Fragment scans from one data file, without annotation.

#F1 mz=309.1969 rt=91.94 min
309.1961/1000
245.0885/75
170.0970/88
168.0807/77
166.1221/151
144.0891/99
144.0808/582
130.0656/84
127.0541/76
117.0704/90
